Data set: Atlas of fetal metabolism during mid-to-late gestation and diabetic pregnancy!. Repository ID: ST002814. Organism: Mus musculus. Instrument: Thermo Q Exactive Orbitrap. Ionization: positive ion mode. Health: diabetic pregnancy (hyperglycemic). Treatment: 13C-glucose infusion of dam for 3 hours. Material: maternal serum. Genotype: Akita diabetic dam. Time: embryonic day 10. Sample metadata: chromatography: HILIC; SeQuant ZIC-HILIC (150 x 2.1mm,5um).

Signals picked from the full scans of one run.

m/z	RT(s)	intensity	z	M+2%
175.0475	152	7.6e4	-	-
190.0494	152	6.9e4	-	-
212.1051	152	3.7e4	-	-
282.1477	155	2.3e5	-	-
150.0580	155	1.6e5	-	-
159.1124	155	1.0e5	-	-
136.0390	155	8.3e4	-	-
124.0967	155	7.5e4	-	-
154.0971	155	7.1e4	-	-
175.0862	155	4.5e4	-	-
177.0655	155	4.3e4	-	-
217.1792	155	4.2e4	-	-
141.1019	155	3.8e4	-	-
304.2107	155	3.3e4	-	-
282.2219	158	2.5e5	-	-
282.3996	158	1.8e5	-	-
154.0495	158	1.6e5	-	-
404.3259	158	1.2e5	-	-
127.0501	158	1.2e5	-	-
304.2989	158	6.2e4	-	-
265.0787	158	5.4e4	-	-
123.0187	158	5.3e4	-	-
476.1658	158	4.4e4	-	-
107.0704	158	4.2e4	-	-
153.0860	158	4.1e4	-	-
190.0858	161	1.7e5	-	-
130.0861	161	1.0e5	-	-
434.3360	161	6.2e4	-	-
188.0914	164	1.6e5	-	-
176.0372	164	1.2e5	-	-
123.0403	164	7.7e4	-	-
316.1745	164	5.1e4	-	-
832.5802	164	2.8e4	-	-
879.7362	164	2.2e4	-	-
250.0928	168	2.0e5	-	-
206.0843	168	9.9e4	-	-
116.0706	168	8.4e4	-	-
130.0649	168	4.1e4	-	-
127.0388	168	3.9e4	-	-
198.1120	168	3.9e4	-	-
